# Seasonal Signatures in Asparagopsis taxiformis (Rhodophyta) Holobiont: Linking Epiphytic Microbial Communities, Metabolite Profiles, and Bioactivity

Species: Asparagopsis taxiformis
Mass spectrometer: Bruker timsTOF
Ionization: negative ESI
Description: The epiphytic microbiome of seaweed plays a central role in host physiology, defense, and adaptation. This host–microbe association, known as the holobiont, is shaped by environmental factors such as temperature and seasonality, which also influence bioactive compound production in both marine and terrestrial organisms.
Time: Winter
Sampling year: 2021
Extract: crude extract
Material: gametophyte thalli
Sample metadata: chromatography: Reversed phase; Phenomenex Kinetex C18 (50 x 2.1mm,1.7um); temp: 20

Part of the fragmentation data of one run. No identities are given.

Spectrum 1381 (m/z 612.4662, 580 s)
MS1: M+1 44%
strong (>30%): 281.2476 283.2648 533.3539 534.3571 612.4677
medium (5-30%): 126.9038 535.3507

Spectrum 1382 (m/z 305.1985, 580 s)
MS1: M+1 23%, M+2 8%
strong (>30%): 126.9027 219.0889 305.1989
medium (5-30%): 289.1606 290.1628

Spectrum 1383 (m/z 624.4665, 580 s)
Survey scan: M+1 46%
strong (>30%): 126.9047 295.2651
medium (5-30%): 296.2665 624.4662

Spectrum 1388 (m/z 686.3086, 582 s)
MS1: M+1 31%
strong (>30%): 641.5720 642.5743
medium (5-30%): 312.2913 516.2925
weak (<5%): 313.2916 642.5479

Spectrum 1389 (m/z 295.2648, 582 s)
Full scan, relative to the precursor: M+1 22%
strong (>30%): 295.2647
weak (<5%): 222.1468

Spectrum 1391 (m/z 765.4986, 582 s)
strong (>30%): 126.9053 225.0069 253.2156 255.2335 301.2173 437.2111 529.2560 530.2656

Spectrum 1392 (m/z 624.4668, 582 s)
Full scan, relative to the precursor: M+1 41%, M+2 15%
strong (>30%): 295.2642 624.4662
medium (5-30%): 126.9044 293.1747 296.2690
weak (<5%): 295.2068 397.2745 533.3425

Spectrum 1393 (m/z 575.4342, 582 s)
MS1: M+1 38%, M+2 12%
strong (>30%): 227.2000 239.2022 241.2166 333.2125 573.4213 575.4348
medium (5-30%): 240.2030 242.2238 252.7517 333.1948 335.2039 365.1617 509.2511

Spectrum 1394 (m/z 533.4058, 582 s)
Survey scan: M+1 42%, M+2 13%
strong (>30%): 473.3853 474.3860
medium (5-30%): 126.9052 475.3831
weak (<5%): 237.0937

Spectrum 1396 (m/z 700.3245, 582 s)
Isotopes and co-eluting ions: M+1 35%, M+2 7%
strong (>30%): 312.2904 641.5723 642.5756
medium (5-30%): 126.9049 313.2951 476.2735 496.2839 516.2889 540.2762
weak (<5%): 264.9856 304.9961 456.2685 477.2763 497.2758 517.2920 560.2731 642.6907 643.5639

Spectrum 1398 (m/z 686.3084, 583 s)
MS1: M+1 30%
strong (>30%): 641.5725
medium (5-30%): 126.9039 305.0029 312.2919 642.5771 651.4943
weak (<5%): 456.2690 516.2835

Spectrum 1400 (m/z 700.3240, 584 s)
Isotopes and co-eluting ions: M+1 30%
strong (>30%): 312.2908 641.5729 642.5750
medium (5-30%): 313.2966 476.2747 496.2807 516.2911
weak (<5%): 126.9052 284.9972 313.2843 436.2588 456.2710 457.2784 477.2742 497.2825 643.5743

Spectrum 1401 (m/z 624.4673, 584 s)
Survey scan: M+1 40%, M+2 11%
strong (>30%): 295.2658 624.4653
medium (5-30%): 126.9054 534.3589
weak (<5%): 296.2620

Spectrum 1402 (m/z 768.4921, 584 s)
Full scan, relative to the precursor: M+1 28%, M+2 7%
strong (>30%): 126.9052 766.4844 768.4872
medium (5-30%): 255.2335 301.2198
weak (<5%): 152.9954 254.2211 256.2386 530.2588

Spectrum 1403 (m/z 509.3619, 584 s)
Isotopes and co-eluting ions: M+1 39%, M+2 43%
strong (>30%): 363.1860 433.2597

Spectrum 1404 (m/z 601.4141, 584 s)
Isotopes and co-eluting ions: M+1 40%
strong (>30%): 126.9050
medium (5-30%): 227.2014 269.2513 270.2512 601.4147
weak (<5%): 228.2033

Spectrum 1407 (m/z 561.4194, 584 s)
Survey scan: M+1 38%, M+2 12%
strong (>30%): 126.9057 227.2009 228.2003 241.2154 561.4188
medium (5-30%): 242.2137 333.2067

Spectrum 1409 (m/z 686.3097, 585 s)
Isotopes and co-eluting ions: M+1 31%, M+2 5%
strong (>30%): 641.5751
medium (5-30%): 126.9045 264.9908 312.2910 313.2931 642.5726

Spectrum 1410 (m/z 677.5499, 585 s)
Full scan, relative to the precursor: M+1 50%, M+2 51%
strong (>30%): 126.9049

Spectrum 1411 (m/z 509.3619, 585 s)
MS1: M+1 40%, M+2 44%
strong (>30%): 126.9057 433.2624

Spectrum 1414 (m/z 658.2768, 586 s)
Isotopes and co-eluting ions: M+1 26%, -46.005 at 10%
strong (>30%): 126.9041 312.2919

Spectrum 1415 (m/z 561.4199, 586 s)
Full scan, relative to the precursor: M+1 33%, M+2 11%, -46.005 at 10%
strong (>30%): 227.2024 333.2077 561.4180
medium (5-30%): 141.1590 195.0207 241.2164 333.2147 502.4236

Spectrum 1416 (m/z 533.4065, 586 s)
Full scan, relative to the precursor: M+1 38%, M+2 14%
strong (>30%): 473.3839 474.3867
medium (5-30%): 126.9052 475.3871
weak (<5%): 387.2728 473.3530

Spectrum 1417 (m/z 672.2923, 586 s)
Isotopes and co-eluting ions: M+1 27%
strong (>30%): 126.9050 284.2594
medium (5-30%): 282.2763 468.2507 488.2581

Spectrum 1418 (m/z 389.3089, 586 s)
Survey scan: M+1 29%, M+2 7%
strong (>30%): 329.2871
medium (5-30%): 330.2903

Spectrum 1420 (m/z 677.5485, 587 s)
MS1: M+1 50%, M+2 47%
strong (>30%): 126.9044

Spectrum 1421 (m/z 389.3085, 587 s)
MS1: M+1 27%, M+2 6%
strong (>30%): 329.2848

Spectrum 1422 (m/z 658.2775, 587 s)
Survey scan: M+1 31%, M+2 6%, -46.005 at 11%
strong (>30%): 126.9043 312.2950
medium (5-30%): 312.2845 611.3320

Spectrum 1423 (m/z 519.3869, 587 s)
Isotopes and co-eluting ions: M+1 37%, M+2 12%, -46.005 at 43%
strong (>30%): 473.3858
medium (5-30%): 474.3863 475.3854

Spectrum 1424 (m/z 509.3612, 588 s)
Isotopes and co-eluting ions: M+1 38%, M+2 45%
strong (>30%): 363.1797 463.2774

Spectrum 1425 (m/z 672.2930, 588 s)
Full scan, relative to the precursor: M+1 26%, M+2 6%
strong (>30%): 126.9046 284.2593 468.2512 611.3235
medium (5-30%): 285.2626 448.2381 550.2659

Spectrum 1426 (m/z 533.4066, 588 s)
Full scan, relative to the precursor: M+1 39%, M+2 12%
strong (>30%): 473.3850 474.3878
medium (5-30%): 126.9047 475.3837
weak (<5%): 219.0870 325.2565 387.2749

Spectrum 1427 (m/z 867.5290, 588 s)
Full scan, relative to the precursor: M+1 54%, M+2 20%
strong (>30%): 867.5270
medium (5-30%): 126.9028 253.1958

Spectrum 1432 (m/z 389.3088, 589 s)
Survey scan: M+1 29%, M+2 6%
strong (>30%): 329.2880

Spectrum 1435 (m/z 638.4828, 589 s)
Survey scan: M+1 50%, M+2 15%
strong (>30%): 638.4819
medium (5-30%): 126.9041 161.0995

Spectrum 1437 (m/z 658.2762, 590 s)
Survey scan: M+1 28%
strong (>30%): 126.9060 284.2611 312.2882

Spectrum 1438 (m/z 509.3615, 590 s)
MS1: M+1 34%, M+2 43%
strong (>30%): 126.9069

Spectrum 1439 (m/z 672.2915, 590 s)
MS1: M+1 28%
strong (>30%): 126.9045 284.2602
medium (5-30%): 282.2834 488.2587 611.3298

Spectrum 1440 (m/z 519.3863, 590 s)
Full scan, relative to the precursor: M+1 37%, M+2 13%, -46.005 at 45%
strong (>30%): 473.3856 474.3883
weak (<5%): 475.3972

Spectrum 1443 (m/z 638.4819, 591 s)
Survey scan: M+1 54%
strong (>30%): 638.4831
medium (5-30%): 126.9061 610.9472

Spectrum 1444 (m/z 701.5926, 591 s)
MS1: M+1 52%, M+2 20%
strong (>30%): 641.5726 642.5764
medium (5-30%): 312.2923 313.2953 643.5739
weak (<5%): 126.9039 320.9994 456.2720 476.2764 496.2849 516.2885

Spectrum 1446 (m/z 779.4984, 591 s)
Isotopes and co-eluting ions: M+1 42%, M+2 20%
strong (>30%): 126.9043 779.4938
medium (5-30%): 255.2328 450.2873 473.3805

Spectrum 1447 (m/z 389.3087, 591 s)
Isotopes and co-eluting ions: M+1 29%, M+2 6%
strong (>30%): 329.2877

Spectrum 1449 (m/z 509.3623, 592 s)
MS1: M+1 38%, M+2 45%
strong (>30%): 126.9059 255.2332

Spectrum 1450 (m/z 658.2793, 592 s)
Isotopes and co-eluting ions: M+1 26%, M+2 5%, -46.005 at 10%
strong (>30%): 126.9055 264.9924 284.2592 312.2953

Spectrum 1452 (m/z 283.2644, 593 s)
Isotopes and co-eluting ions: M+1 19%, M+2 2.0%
strong (>30%): 283.2648
weak (<5%): 282.2488 282.8621

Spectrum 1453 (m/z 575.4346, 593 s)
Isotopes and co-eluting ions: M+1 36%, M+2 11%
strong (>30%): 241.2175 575.4339
medium (5-30%): 126.9028 239.2049 242.1939 242.2196 283.2677 333.2105 334.2108
weak (<5%): 303.3616

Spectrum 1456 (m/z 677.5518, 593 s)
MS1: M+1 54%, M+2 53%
strong (>30%): 126.9053

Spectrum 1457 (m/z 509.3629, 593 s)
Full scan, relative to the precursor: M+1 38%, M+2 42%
strong (>30%): 126.9038 363.1859

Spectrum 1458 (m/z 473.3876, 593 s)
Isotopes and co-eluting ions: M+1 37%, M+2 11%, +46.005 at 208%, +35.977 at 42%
strong (>30%): 473.3846
medium (5-30%): 387.2682

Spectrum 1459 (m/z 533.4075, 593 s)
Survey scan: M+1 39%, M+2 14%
strong (>30%): 473.3852 474.3890
medium (5-30%): 126.9053 475.3887
weak (<5%): 175.0783 457.3532 473.3537

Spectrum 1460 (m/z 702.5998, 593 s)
strong (>30%): 641.5724 642.5748
medium (5-30%): 312.2910 313.2932 643.5782
weak (<5%): 126.9060 476.2774 517.2864 644.5750

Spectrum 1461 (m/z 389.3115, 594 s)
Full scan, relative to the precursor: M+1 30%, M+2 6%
strong (>30%): 329.2847 330.2850

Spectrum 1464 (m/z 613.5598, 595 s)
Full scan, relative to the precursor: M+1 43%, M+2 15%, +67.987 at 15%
strong (>30%): 283.2643
medium (5-30%): 284.2673
weak (<5%): 285.2688 534.3573

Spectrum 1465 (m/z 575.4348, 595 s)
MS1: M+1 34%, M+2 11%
strong (>30%): 241.2183 575.4356
medium (5-30%): 126.9029 227.2032 242.2222 333.2115 334.2162 369.1317 425.1273

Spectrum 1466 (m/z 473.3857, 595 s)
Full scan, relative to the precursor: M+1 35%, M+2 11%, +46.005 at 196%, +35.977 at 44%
strong (>30%): 473.3862

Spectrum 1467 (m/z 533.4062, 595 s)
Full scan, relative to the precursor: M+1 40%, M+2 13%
strong (>30%): 473.3846 474.3873
medium (5-30%): 126.9047 475.3878

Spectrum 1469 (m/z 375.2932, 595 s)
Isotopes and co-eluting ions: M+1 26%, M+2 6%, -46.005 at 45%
strong (>30%): 283.2553

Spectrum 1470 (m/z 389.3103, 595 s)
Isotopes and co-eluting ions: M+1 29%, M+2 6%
strong (>30%): 329.2879

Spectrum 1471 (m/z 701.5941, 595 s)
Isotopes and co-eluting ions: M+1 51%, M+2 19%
strong (>30%): 641.5728 642.5756
medium (5-30%): 312.2917 643.5746
weak (<5%): 126.9043 476.2781 478.0210 516.2812

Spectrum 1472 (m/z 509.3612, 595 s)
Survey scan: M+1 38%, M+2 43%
strong (>30%): 126.9029 145.1010

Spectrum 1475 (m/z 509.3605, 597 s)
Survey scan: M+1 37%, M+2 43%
strong (>30%): 363.1859

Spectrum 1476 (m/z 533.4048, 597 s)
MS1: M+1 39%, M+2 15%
strong (>30%): 473.3843 474.3887
medium (5-30%): 126.9049 475.3882
weak (<5%): 219.0904
